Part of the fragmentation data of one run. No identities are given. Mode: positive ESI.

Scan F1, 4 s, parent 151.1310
Large [30-100%] at m/z 134.0959; 135.1033; 151.1307.
Medium [5-30%] at m/z 110.9790; 119.0195; 120.0785; 122.0588; 128.0233; 132.0019; 135.1280; 136.1053.
Small [0-5%] at m/z 107.0786; 108.0777; 137.0507.

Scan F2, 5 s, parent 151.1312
Large [30-100%] at m/z 134.0955; 135.1037.
Medium [5-30%] at m/z 106.0667; 120.0790; 136.1074; 151.1307.
Small [0-5%] at m/z 94.0702; 103.0526; 108.0839; 119.0368; 122.0916; 132.0017; 148.1108; 149.0229.

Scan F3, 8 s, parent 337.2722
Large [30-100%] at m/z 337.2687.
Medium [5-30%] at m/z 133.0312; 172.0007; 172.1130; 222.9683; 223.2032; 249.1005; 265.8997; 267.2710; 267.9709; 269.0014; 315.1189; 321.2062; 331.1092.

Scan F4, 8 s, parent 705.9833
Large [30-100%] at m/z 644.0059; 645.0078.
Medium [5-30%] at m/z 197.1253; 351.9041; 362.0792; 384.2127; 389.9529; 398.0431; 474.9961; 551.4961; 561.8686; 602.0327; 631.9530; 705.9753.

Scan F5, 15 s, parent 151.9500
Large [30-100%] at m/z 135.1031; 150.1266.
Medium [5-30%] at m/z 105.9630; 107.9589; 109.9570; 134.0966; 136.1080.
Small [0-5%] at m/z 107.0717; 108.9616; 120.0810; 128.0211; 135.0034; 146.0880; 149.9506.

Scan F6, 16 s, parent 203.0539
Large [30-100%] at m/z 203.0519.
Medium [5-30%] at m/z 156.9829; 158.9799; 200.9740.
Small [0-5%] at m/z 90.8629; 108.9691; 126.0910; 147.0287; 149.9645; 150.0157; 154.9492; 174.9760; 181.0163; 184.0411.

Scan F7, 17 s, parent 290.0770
Large [30-100%] at m/z 124.9567; 158.9951; 170.0290; 182.9615; 191.0367; 200.0434; 210.9548; 228.9663.
Medium [5-30%] at m/z 109.0306; 126.9533; 168.9482; 213.9530; 226.9733; 230.9650.

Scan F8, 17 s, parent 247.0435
Large [30-100%] at m/z 200.0412; 247.0418.
Medium [5-30%] at m/z 98.9755; 103.0559; 126.0239; 126.9192; 145.9629; 147.0275; 165.9679; 187.9896; 204.0525; 206.9434; 209.0456; 229.0309.

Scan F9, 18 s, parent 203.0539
Large [30-100%] at m/z 203.0517.
Medium [5-30%] at m/z 96.0142; 120.0289; 125.9858; 126.0238; 131.0029; 132.0757; 155.9451; 156.0382; 156.9503; 162.0738; 174.0898; 179.0242; 200.9747.

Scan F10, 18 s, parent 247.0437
Large [30-100%] at m/z 247.0406.
Medium [5-30%] at m/z 124.9515; 126.0305; 147.0291; 156.0357; 178.9629; 191.0259; 197.0207; 200.0433; 201.0080; 207.1380; 209.0467; 229.0304; 245.0026.

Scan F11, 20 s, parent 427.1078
Large [30-100%] at m/z 247.0425.
Medium [5-30%] at m/z 143.0156; 196.9492; 203.0489; 216.9646; 227.0311; 229.0319; 231.0451; 275.0176; 325.0668; 333.0341; 347.1822; 366.0280; 419.2142.

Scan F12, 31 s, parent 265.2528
Large [30-100%] at m/z 136.0615.
Medium [5-30%] at m/z 117.0366; 125.0627; 144.9547; 166.9177; 181.0482; 187.1562; 191.0176; 202.8921; 211.1471; 217.1230; 223.0365; 236.0612; 246.9866.

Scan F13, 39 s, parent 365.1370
Large [30-100%] at m/z 365.1336.
Medium [5-30%] at m/z 138.9982; 167.9995; 197.1309; 204.9327; 211.1067; 228.8641; 252.8809; 286.0237; 301.9961; 307.8518; 317.0968; 323.1429; 335.1441.

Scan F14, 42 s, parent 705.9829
Large [30-100%] at m/z 644.0093.
Medium [5-30%] at m/z 373.9640; 393.9363; 410.9028; 491.4185; 539.9432; 554.9039; 582.0054; 602.0308; 615.0574; 622.0137; 645.0082; 690.0285; 705.9772.

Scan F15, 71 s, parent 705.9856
Large [30-100%] at m/z 644.0054; 705.9869.
Medium [5-30%] at m/z 273.1858; 278.9992; 286.9366; 455.9925; 562.0336; 579.4681; 582.0272; 603.0144; 622.0323; 643.8808; 645.0122; 685.9827.

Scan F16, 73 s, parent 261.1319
Large [30-100%] at m/z 136.0227; 136.9667; 151.0093; 165.0589; 166.9718; 177.0088; 184.9845; 189.1628; 192.9866; 198.9625; 205.0438; 221.0438; 241.9934; 243.1185.

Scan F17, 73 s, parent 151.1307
Large [30-100%] at m/z 134.0950; 135.1029; 151.1294.
Medium [5-30%] at m/z 106.0697; 109.0064; 110.0082; 111.0108; 120.0823; 128.0134; 132.0048; 133.0380; 136.1052; 137.1135; 149.0543.

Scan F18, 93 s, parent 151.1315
Large [30-100%] at m/z 134.0974; 135.1028.
Medium [5-30%] at m/z 94.0682; 104.0482; 110.0040; 111.9665; 115.0494; 119.0150; 119.0737; 120.0789; 120.0965; 132.0003; 135.0265; 151.1286.

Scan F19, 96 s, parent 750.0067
Large [30-100%] at m/z 130.1584.
Medium [5-30%] at m/z 131.1608; 205.9511; 337.4106; 341.4217; 351.9789; 482.4071; 571.8903; 602.0250; 622.0411; 643.9869; 653.4761; 676.1200; 705.9783.

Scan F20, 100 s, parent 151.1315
Large [30-100%] at m/z 120.0812; 134.0959; 135.1041.
Medium [5-30%] at m/z 108.0796; 110.0082; 116.9323; 117.9254; 132.0060; 136.1062; 146.0230; 148.1106; 149.0227.

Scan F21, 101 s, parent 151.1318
Large [30-100%] at m/z 135.1023.
Medium [5-30%] at m/z 120.0441; 120.0789; 120.9223; 122.0190; 123.0589; 132.0025; 134.0952; 136.1155; 148.1033; 148.9717; 151.1334.
Small [0-5%] at m/z 136.1504.

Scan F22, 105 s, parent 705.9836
Large [30-100%] at m/z 644.0097; 705.9772.
Medium [5-30%] at m/z 132.9853; 247.9616; 359.8936; 379.4566; 393.9599; 530.3486; 531.9540; 550.8092; 563.3508; 602.0198; 644.9976; 645.0458.

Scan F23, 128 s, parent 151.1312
Large [30-100%] at m/z 135.1035; 151.1303.
Medium [5-30%] at m/z 93.0749; 104.0441; 105.0555; 105.0718; 106.0615; 120.0813; 128.0201; 132.0037; 133.0862; 134.0962; 136.1059.
Small [0-5%] at m/z 136.0390.

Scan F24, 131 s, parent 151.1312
Large [30-100%] at m/z 135.1027.
Medium [5-30%] at m/z 106.0677; 109.0854; 110.0082; 115.0536; 120.0797; 122.0916; 127.0156; 128.0170; 134.0957; 136.1064; 136.1388; 146.9890; 151.1319.

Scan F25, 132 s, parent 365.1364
Large [30-100%] at m/z 365.1346.
Medium [5-30%] at m/z 130.9938; 149.0057; 160.9882; 243.1093; 247.9647; 248.9278; 265.1408; 278.0692; 288.1819; 319.1934; 323.2253; 326.9895; 343.9158.

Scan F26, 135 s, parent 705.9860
Large [30-100%] at m/z 644.0073.
Medium [5-30%] at m/z 293.9948; 330.9528; 349.3327; 441.9881; 470.7418; 524.8082; 536.8997; 570.9291; 593.6724; 602.0141; 645.0202; 646.0063; 690.0073.

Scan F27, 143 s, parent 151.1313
Large [30-100%] at m/z 135.1034; 151.1314.
Medium [5-30%] at m/z 106.9920; 116.9937; 120.0794; 121.0822; 132.0027; 134.0950; 136.1087; 149.0592.
Small [0-5%] at m/z 128.9887.

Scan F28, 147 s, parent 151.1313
Large [30-100%] at m/z 134.0970; 135.1048.
Medium [5-30%] at m/z 98.9736; 105.0535; 116.9334; 116.9678; 120.0830; 123.0060; 128.0202; 131.0007; 132.0026; 136.1071; 137.1648; 151.1313.

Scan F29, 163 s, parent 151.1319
Large [30-100%] at m/z 120.0800; 134.0968; 135.1030; 136.1088; 151.1299.
Medium [5-30%] at m/z 93.0716; 97.0094; 105.0596; 121.0851; 122.0894; 130.9711; 132.0015; 132.0780; 149.1200.

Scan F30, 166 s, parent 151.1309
Large [30-100%] at m/z 135.1041.
Medium [5-30%] at m/z 93.0672; 108.0838; 110.9793; 120.0790; 121.0866; 132.0029; 134.0946; 136.1059; 151.1307.
Small [0-5%] at m/z 115.0515; 123.0104; 148.1156; 149.1103.

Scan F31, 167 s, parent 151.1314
Large [30-100%] at m/z 134.0965; 135.1033; 151.1288.
Medium [5-30%] at m/z 91.0546; 94.0605; 107.0734; 110.0061; 110.9789; 120.0822; 122.0982; 132.0048; 136.1060; 137.1137; 149.1248.

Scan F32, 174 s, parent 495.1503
Large [30-100%] at m/z 229.0056; 238.9967; 241.0378; 264.0111; 318.1113; 327.1443; 348.0396; 351.9042; 375.2018; 403.0258; 415.1821; 423.0209; 442.8422; 453.4844.

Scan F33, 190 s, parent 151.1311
Large [30-100%] at m/z 134.0952; 135.1041; 151.1302.
Medium [5-30%] at m/z 103.0539; 111.0188; 117.0562; 120.0362; 121.0845; 128.0204; 132.0187; 132.0844; 133.0061; 136.1089; 148.1145.

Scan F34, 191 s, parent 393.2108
Large [30-100%] at m/z 393.2083.
Medium [5-30%] at m/z 193.0145; 311.9475; 330.0052.
Small [0-5%] at m/z 125.9905; 216.0805; 239.9331; 267.1020; 294.8488; 297.9846; 330.0761; 330.9966; 350.9940; 360.0104.

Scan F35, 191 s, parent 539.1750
Large [30-100%] at m/z 539.1736.
Medium [5-30%] at m/z 200.0984; 239.0873; 264.9920; 265.1021; 278.9496; 292.9689; 343.9529; 388.4651; 397.9282; 419.2213; 420.2342; 514.0771; 528.4899.

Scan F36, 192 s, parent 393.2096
Large [30-100%] at m/z 393.2069.
Medium [5-30%] at m/z 140.9644; 149.0242; 153.0363; 174.0060; 250.0313; 261.0222; 310.1540; 330.1680; 358.0093; 358.8865; 365.0013; 369.0656; 369.9915.

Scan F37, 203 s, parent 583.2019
Large [30-100%] at m/z 583.2004.
Medium [5-30%] at m/z 195.0631; 256.0621; 274.0123; 352.9991; 378.2134; 379.4258; 393.9601; 442.2102; 463.2472; 464.2499; 476.5765; 483.2557; 503.4607.

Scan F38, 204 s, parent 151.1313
Large [30-100%] at m/z 134.0971; 135.1029.
Medium [5-30%] at m/z 91.0546; 99.0251; 103.0498; 110.9747; 120.0834; 121.0866; 124.0722; 128.9858; 132.0059; 137.1043; 149.0601; 151.1319.

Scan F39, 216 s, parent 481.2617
Large [30-100%] at m/z 481.2607.
Medium [5-30%] at m/z 101.9397; 131.0030; 148.9476; 149.0132; 239.0892; 267.9255; 293.9508; 297.1429; 368.7790; 390.9717; 391.0898; 427.8115; 460.5344.

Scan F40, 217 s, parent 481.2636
Large [30-100%] at m/z 481.2625.
Medium [5-30%] at m/z 136.0135; 213.9764; 242.8582; 252.0715; 253.0995; 258.9798; 289.2067; 303.0208; 314.8330; 373.0564; 393.9443; 441.2829; 462.3084.

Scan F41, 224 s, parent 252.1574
Large [30-100%] at m/z 252.1564.
Medium [5-30%] at m/z 130.0662; 144.0482; 145.9269; 161.0287; 174.0191; 195.9146; 201.0031; 204.1274; 208.0357; 209.1308; 219.1131; 226.9534; 228.9214.

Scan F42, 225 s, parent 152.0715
Large [30-100%] at m/z 135.1028; 150.1250.
Medium [5-30%] at m/z 74.9165; 91.0527; 94.0741; 97.0134; 119.0021; 119.0325; 120.0791; 132.0055; 133.0014; 133.0313; 133.0864; 134.0945.

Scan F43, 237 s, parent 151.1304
Large [30-100%] at m/z 135.1033.
Medium [5-30%] at m/z 120.0770; 132.0029; 134.0960; 136.1052; 151.1284.
Small [0-5%] at m/z 91.0546; 104.0503; 107.0744; 118.8436; 118.9825; 122.0968; 131.0020; 134.9480.

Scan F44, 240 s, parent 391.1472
Large [30-100%] at m/z 391.1425.
Medium [5-30%] at m/z 121.0253; 133.0175; 224.0276; 247.1038; 287.1458; 308.9949; 332.9365; 340.1775; 358.0123; 361.0084; 370.0182; 388.6500; 389.2764.

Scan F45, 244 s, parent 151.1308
Large [30-100%] at m/z 135.1037.
Medium [5-30%] at m/z 120.0770; 132.0026; 134.0570; 134.0963; 136.1063; 151.1328.
Small [0-5%] at m/z 90.9787; 95.0145; 95.0786; 107.0683; 122.0983; 128.0608; 128.9881.

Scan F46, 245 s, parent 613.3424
Large [30-100%] at m/z 613.3349.
Medium [5-30%] at m/z 236.0095; 285.9600; 295.8167; 311.9510; 357.0076; 393.1429; 422.9433; 464.3905; 472.9643; 508.0662; 523.0412; 568.5165; 594.2113.

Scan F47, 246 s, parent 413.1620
Large [30-100%] at m/z 413.1604.
Medium [5-30%] at m/z 160.9783; 179.0803; 186.0365; 276.9992; 342.2315; 357.2258; 362.1807; 368.8529; 372.0808; 373.6718; 390.1262; 406.1525; 411.1483.

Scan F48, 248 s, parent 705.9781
Large [30-100%] at m/z 644.0078.
Medium [5-30%] at m/z 289.0206; 310.9957; 329.2537; 332.2106; 367.0992; 370.9913; 449.1300; 574.1392; 578.5779; 584.4761; 638.4489; 645.0099; 646.0041.

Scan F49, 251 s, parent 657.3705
Large [30-100%] at m/z 657.3647.
Medium [5-30%] at m/z 115.0344; 120.0813; 365.9257; 382.4517; 430.4705; 459.5098; 468.0085; 506.0048; 530.1335; 541.6743; 603.2151; 622.0067; 654.4688.

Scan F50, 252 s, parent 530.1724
Large [30-100%] at m/z 479.1987; 530.1674.
Medium [5-30%] at m/z 178.0909; 242.0741; 279.9276; 329.0515; 349.1025; 405.4388; 442.1307; 449.4885; 470.6948; 479.7316; 480.7216; 508.6990.

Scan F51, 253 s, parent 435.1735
Large [30-100%] at m/z 435.1732.
Medium [5-30%] at m/z 101.0135; 120.9837; 131.0031; 180.0164; 229.9223; 241.0566; 307.1053; 318.9142; 374.0990; 384.7071; 432.1671; 432.6702; 433.1624.

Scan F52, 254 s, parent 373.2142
Large [30-100%] at m/z 169.9736; 181.0030; 182.9737; 229.9193; 321.8924; 324.0777; 327.9983; 328.9911; 331.0908; 336.1253; 338.3204; 348.0102; 348.9976; 358.0064.

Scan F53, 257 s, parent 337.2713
Large [30-100%] at m/z 337.2690.
Medium [5-30%] at m/z 146.0915; 155.0940; 167.9867; 176.0015; 204.0961; 216.8799; 255.9315; 260.1258; 273.0807; 291.8968; 292.0362; 313.2071; 332.1380.

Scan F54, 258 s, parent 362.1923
Large [30-100%] at m/z 362.1895.
Medium [5-30%] at m/z 131.0002; 218.9893; 242.0927; 250.0092; 262.9613; 276.0023; 316.1090; 319.0207; 333.0018; 341.2345; 353.9532; 359.6974; 360.1090.

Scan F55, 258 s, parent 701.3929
Large [30-100%] at m/z 644.0066; 701.3871.
Medium [5-30%] at m/z 192.9370; 352.0238; 403.9814; 442.9554; 456.8601; 462.0517; 478.7251; 484.3982; 489.5189; 527.0130; 552.2350; 602.5212.

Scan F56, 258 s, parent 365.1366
Large [30-100%] at m/z 363.1835; 365.1341.
Medium [5-30%] at m/z 128.9790; 165.9807; 172.9024; 200.9382; 253.9645; 270.9734; 278.0428; 303.1039; 304.3665; 330.9784; 362.6926; 363.2352.

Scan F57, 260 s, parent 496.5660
Large [30-100%] at m/z 166.9814; 268.0645; 390.0680; 473.5623; 474.0613; 474.5658; 482.5627; 483.0717.
Medium [5-30%] at m/z 167.9912; 168.9994; 361.0638; 391.0717; 399.0722; 400.0801.

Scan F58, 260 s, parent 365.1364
Large [30-100%] at m/z 365.1366.
Medium [5-30%] at m/z 143.8978; 150.0206; 160.0504; 229.0630; 232.2003; 234.9621; 245.0777; 245.1369; 269.0408; 276.9622; 285.1429; 327.2321; 363.1937.

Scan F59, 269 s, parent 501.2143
Large [30-100%] at m/z 501.2139.
Medium [5-30%] at m/z 225.0655; 285.1194; 353.1974; 413.4446; 436.2210; 440.5045; 450.7404; 451.2446; 463.2334; 475.0527; 485.2047; 498.2009; 498.7253.

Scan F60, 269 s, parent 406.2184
Large [30-100%] at m/z 406.2151.
Medium [5-30%] at m/z 139.0617; 149.0068; 198.9796; 202.9491; 212.0192; 232.9378; 269.0506; 339.9453; 345.3496; 371.9925; 373.2103; 388.2338; 403.2019.

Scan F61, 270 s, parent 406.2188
Large [30-100%] at m/z 406.2150.
Medium [5-30%] at m/z 147.1218; 149.0132; 160.9202; 164.9747; 173.1329; 193.9941; 212.1347; 289.8943; 321.2535; 327.2166; 341.2345; 345.1129; 357.9145.

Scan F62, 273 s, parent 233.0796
Large [30-100%] at m/z 233.0784.
Medium [5-30%] at m/z 105.0352; 105.0699; 116.9614; 162.9818; 165.0054; 165.1255; 168.9425; 171.0963; 174.0926; 193.0504; 193.9972; 212.9413; 215.1272.

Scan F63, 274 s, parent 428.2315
Large [30-100%] at m/z 428.2295.
Medium [5-30%] at m/z 131.0053; 177.1149; 223.0279; 234.0690; 243.1312; 256.9770; 286.9402; 296.9612; 302.9655; 407.0755; 417.0823; 417.7346; 425.7169.

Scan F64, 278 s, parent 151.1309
Large [30-100%] at m/z 135.1037.
Medium [5-30%] at m/z 120.0792; 121.0844; 134.0961; 135.0774; 136.1072; 151.1298.
Small [0-5%] at m/z 103.0508; 108.0735; 111.0104; 132.0035; 135.1353; 137.1066; 148.1083.

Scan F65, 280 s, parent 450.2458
Large [30-100%] at m/z 450.2428.
Medium [5-30%] at m/z 166.0936; 210.1119; 226.9623; 254.1453; 266.9881; 296.1419; 352.0872; 399.9434; 437.2522; 439.0352; 439.7569; 447.2344; 447.7643.

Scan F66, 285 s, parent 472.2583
Large [30-100%] at m/z 472.2545.
Medium [5-30%] at m/z 144.0768; 171.0624; 210.1133; 225.0743; 232.1273; 298.9775; 302.9134; 313.1930; 381.9186; 388.0610; 461.2605; 469.2422; 470.2497.

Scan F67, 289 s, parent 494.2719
Large [30-100%] at m/z 494.2694.
Medium [5-30%] at m/z 172.9417; 197.1170; 218.0978; 224.0246; 247.0881; 260.9256; 278.0128; 390.0669; 399.0781; 443.0558; 464.1501; 473.5659; 474.0634.

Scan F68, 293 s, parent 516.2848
Large [30-100%] at m/z 516.2805.
Medium [5-30%] at m/z 131.0076; 134.0916; 224.1617; 296.0529; 312.0846; 331.2174; 352.0574; 357.1129; 394.9562; 410.9514; 439.4315; 471.2605; 505.4096.

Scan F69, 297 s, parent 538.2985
Large [30-100%] at m/z 538.2930.
Medium [5-30%] at m/z 210.1191; 239.0553; 276.1545; 289.1052; 348.9537; 350.0588; 411.1733; 461.5557; 494.5693; 512.5891; 516.0328; 527.3312; 535.3023.

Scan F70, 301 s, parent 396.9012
Large [30-100%] at m/z 247.9234; 257.9188; 396.8981.
Medium [5-30%] at m/z 112.9584; 128.9880; 136.0785; 155.8285; 173.9377; 243.9355; 249.9220; 303.1817; 322.1136; 335.1807; 354.2003.

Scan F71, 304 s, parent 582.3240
Large [30-100%] at m/z 582.3226.
Medium [5-30%] at m/z 166.0859; 279.9542; 295.1872; 339.9341; 341.1204; 345.4086; 415.2877; 439.1812; 520.8088; 571.8345; 574.5111; 579.3242; 580.3444.

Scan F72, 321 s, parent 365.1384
Large [30-100%] at m/z 107.0847; 131.0896; 162.1393; 190.9381; 192.9426; 222.0482; 229.0871; 259.1670; 282.0494; 290.9761; 303.1677; 308.0162; 349.1211; 363.1768.

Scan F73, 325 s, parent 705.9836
Large [30-100%] at m/z 644.0107.
Medium [5-30%] at m/z 136.9156; 257.9669; 271.9277; 311.9897; 356.9813; 357.3838; 449.0414; 543.1855; 563.5381; 610.9875; 639.9735; 645.0090; 683.9519.

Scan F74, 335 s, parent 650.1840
Large [30-100%] at m/z 650.1815.
Medium [5-30%] at m/z 269.0279; 358.9319; 478.9520; 514.1180; 516.1426; 518.1405; 519.1444; 531.1423; 535.1036; 590.1703; 591.1795; 618.5624; 620.1771.

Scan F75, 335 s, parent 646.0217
Large [30-100%] at m/z 644.0090.
Medium [5-30%] at m/z 518.1484; 591.1916.
Small [0-5%] at m/z 199.0864; 290.0876; 402.0839; 452.3753; 504.0418; 539.5462; 573.1854; 590.1436; 591.1579; 612.3907; 646.0277.

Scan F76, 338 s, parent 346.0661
Large [30-100%] at m/z 346.0616.
Medium [5-30%] at m/z 131.0054; 141.0756; 157.0949; 167.9918; 195.9120; 241.0897; 242.0960; 268.1017; 285.2271; 311.1609; 316.1306; 324.3430; 343.2191.

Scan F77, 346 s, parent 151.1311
Large [30-100%] at m/z 134.0967; 135.1043; 151.1319.
Medium [5-30%] at m/z 106.0636; 107.0708; 120.0803; 123.0105; 128.0197; 132.0047; 134.9387; 136.1098; 136.9412; 137.0088; 140.0280.

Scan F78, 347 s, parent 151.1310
Large [30-100%] at m/z 134.0955; 135.1028; 151.1308.
Medium [5-30%] at m/z 94.0691; 106.0657; 108.9906; 119.0622; 120.0798; 121.0844; 128.0180; 130.0458; 136.1058; 148.0744; 149.1249.

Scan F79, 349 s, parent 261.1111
Large [30-100%] at m/z 261.1092.
Medium [5-30%] at m/z 124.9894; 133.0955; 149.1346; 151.9745; 179.9682; 193.0144; 211.1415; 213.0225; 229.0689; 235.1205; 237.0593; 244.9093; 259.1428.

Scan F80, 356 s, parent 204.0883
Large [30-100%] at m/z 202.2164.
Medium [5-30%] at m/z 128.1416; 130.0618; 132.0827; 164.9645; 181.0513; 183.0787; 184.2077; 185.1012; 197.1284; 204.0858.
Small [0-5%] at m/z 145.9294; 148.0213; 163.0454.

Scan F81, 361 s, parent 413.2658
Large [30-100%] at m/z 255.0673; 391.0747; 392.0817; 400.0797.
Medium [5-30%] at m/z 166.0553; 236.0923; 248.0704; 261.0577; 279.0761; 290.0706; 336.0634; 339.2267; 391.1845; 413.2639.

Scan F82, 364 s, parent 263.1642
Large [30-100%] at m/z 185.9877; 209.0993; 261.1153; 261.1248; 263.1605.
Medium [5-30%] at m/z 137.0671; 182.8957; 194.9355; 199.9551; 201.0400; 201.1021; 206.0800; 209.1598; 238.9448.

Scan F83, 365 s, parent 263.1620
Large [30-100%] at m/z 263.1609.
Medium [5-30%] at m/z 106.9530; 141.9967; 161.9545; 173.0204; 173.0518; 202.0288; 214.2161; 214.9238; 220.9702; 221.0235; 246.9758; 261.1090; 261.1302.

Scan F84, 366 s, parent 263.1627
Large [30-100%] at m/z 263.1611.
Medium [5-30%] at m/z 110.0167; 131.0055; 166.9824; 174.9998; 176.0757; 205.0783; 220.0924; 223.0875; 231.0887; 234.0661; 241.0505; 261.1272; 261.1496.

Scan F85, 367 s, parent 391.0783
Large [30-100%] at m/z 249.0726; 391.0757.
Medium [5-30%] at m/z 115.0367; 119.0847; 166.9892; 248.0643; 254.0631; 279.9811; 309.0686; 317.0052; 345.0613; 349.0041; 358.0050; 389.2010.

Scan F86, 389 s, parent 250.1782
Large [30-100%] at m/z 250.1781.
Medium [5-30%] at m/z 119.0521; 131.0031; 134.0963; 135.0128; 156.1170; 183.0330; 188.9223; 194.1194; 202.0515; 202.9691; 207.0897; 210.9105; 243.0849.

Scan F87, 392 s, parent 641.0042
Large [30-100%] at m/z 212.1002; 237.0627; 250.1807; 251.1766; 322.2688; 329.2180; 329.9731; 333.9727; 340.1512; 343.1603; 483.0639; 539.9996; 572.5388; 611.2834.

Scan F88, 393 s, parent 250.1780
Large [30-100%] at m/z 250.1763.
Medium [5-30%] at m/z 137.0043; 149.0158; 155.0841; 156.0027; 159.0124; 163.0125; 171.0939; 184.9524; 202.9607; 206.1886; 207.9642; 233.1233; 233.2297.

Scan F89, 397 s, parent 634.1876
Large [30-100%] at m/z 632.1664; 634.1934.
Medium [5-30%] at m/z 188.1026; 218.0864; 250.1764; 327.2385; 395.3761; 518.1292; 532.1524; 548.3748; 575.1686; 576.1666; 577.1827; 603.1666.

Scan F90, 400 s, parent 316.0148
Large [30-100%] at m/z 165.9769; 167.9920; 199.9629; 316.0116.
Medium [5-30%] at m/z 117.0541; 125.0942; 140.1058; 145.1012; 166.9838; 168.9992; 200.0621; 245.9542; 250.9797; 296.1629.

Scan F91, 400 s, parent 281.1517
Large [30-100%] at m/z 281.1499.
Medium [5-30%] at m/z 115.0709; 137.0974; 143.0088; 147.1147; 149.0182; 149.1056; 164.8854; 170.1035; 177.9929; 241.0135; 241.1062; 247.9370; 279.0816.

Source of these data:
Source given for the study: mixed oral bacterial isolates
MS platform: maXis
Sample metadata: material: biofilm extract
Study: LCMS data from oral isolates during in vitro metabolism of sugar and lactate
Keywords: oral bacteria
Accession: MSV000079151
